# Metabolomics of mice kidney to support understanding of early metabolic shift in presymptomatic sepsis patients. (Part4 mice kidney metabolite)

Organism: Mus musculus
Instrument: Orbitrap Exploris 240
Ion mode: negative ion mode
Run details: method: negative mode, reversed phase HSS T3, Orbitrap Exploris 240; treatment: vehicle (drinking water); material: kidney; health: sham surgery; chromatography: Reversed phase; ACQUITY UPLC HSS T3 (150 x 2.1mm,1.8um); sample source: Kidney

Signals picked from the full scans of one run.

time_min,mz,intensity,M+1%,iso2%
4.48,197.902,1.9e5,-,-
4.48,163.847,1.1e5,-,-
4.48,219.863,7.6e4,-,-
4.48,211.918,6.9e4,-,-
4.48,199.899,6.9e4,-,-
4.48,129.867,6.7e4,-,-
4.48,187.873,6.5e4,-,-
4.50,205.840,3.0e5,-,-
4.50,207.837,2.6e5,-,-
4.50,116.929,2.0e5,-,-
4.50,161.850,1.1e5,-,-
4.50,144.923,1.0e5,-,-
4.50,173.926,1.0e5,-,-
4.50,209.834,9.8e4,-,-
4.50,197.808,9.8e4,-,-
4.50,386.241,8.3e4,-,-
4.50,195.811,7.6e4,-,-
4.50,255.822,7.0e4,-,-
4.50,85.947,6.4e4,-,-
4.51,354.178,3.4e5,-,-
4.51,250.911,1.5e5,-,-
4.51,231.899,1.3e5,-,-
4.51,305.921,1.1e5,-,-
4.51,235.938,8.9e4,-,-
4.52,259.999,5.0e5,-,-
4.52,193.944,2.7e5,-,-
4.52,219.009,2.5e5,6,-
4.52,203.973,2.3e5,-,-
4.52,134.865,2.2e5,-,-
4.52,192.936,1.8e5,-,-
4.52,155.874,1.7e5,-,-
4.52,214.077,1.5e5,-,-
4.52,260.940,1.4e5,-,-
4.52,202.965,1.2e5,-,-
4.52,287.916,1.2e5,-,-
4.52,157.872,1.1e5,-,-
4.52,315.950,1.1e5,-,-
4.52,348.895,8.6e4,-,-
4.52,136.863,8.3e4,-,-
4.52,195.941,8.0e4,-,-
4.52,245.967,7.8e4,-,-
4.52,277.086,7.5e4,-,-
4.52,191.014,7.4e4,-,-
4.52,264.953,6.8e4,-,-
4.52,231.045,6.8e4,-,-
4.52,349.868,6.4e4,-,-
4.53,469.023,1.3e5,-,-
4.53,468.015,9.9e4,-,-
4.55,429.247,5.2e5,20,-
4.55,343.961,7.8e4,-,-
4.57,265.019,5.5e5,6,-
4.57,296.956,3.5e5,8,12
4.57,108.020,2.8e5,-,-
4.57,402.984,2.7e5,-,-
4.57,313.959,2.6e5,10,-
4.57,152.023,1.5e5,-,-
4.57,250.951,1.2e5,-,-
4.57,276.899,1.2e5,-,-
4.57,303.930,1.0e5,-,-
4.57,341.954,8.4e4,-,-
4.57,303.060,7.8e4,-,-
4.57,337.960,7.4e4,-,-
4.57,279.954,7.0e4,-,-
4.57,404.985,6.6e4,-,-
4.59,258.146,3.0e5,-,-
4.59,248.925,1.7e5,-,-
4.59,250.922,1.3e5,-,-
4.59,218.067,8.5e4,-,-
4.60,231.135,4.8e5,-,-
4.60,281.114,1.3e5,-,-
4.60,295.094,1.3e5,-,-
4.60,356.000,7.2e4,-,-
4.61,306.058,5.6e5,-,-
4.61,359.109,5.6e5,-,-
4.61,289.068,3.5e5,-,-
4.61,403.904,1.5e5,-,-
4.61,407.052,1.5e5,-,-
4.61,405.901,1.4e5,24,-
4.61,359.031,1.0e5,-,-
4.61,342.987,9.9e4,-,-
4.61,390.933,8.6e4,-,-
4.61,200.056,7.7e4,-,-
4.62,115.040,5.5e5,7,-
4.62,240.913,7.9e4,-,-
4.62,231.099,7.8e4,-,-
4.63,219.081,3.5e5,10,-
4.63,305.968,1.5e5,-,-
4.63,295.939,1.1e5,-,-
4.63,405.163,8.4e4,-,-
4.63,285.910,7.2e4,-,-
4.64,279.996,3.0e5,-,-
4.66,276.102,8.5e4,-,-
4.67,361.173,1.3e5,-,-
4.67,286.888,1.3e5,-,-
4.67,250.911,7.9e4,-,-
4.67,435.985,7.7e4,-,-
4.67,288.885,7.7e4,-,-
4.69,159.030,1.6e5,7,-
4.69,349.958,7.1e4,-,-
4.70,316.115,8.0e4,-,-
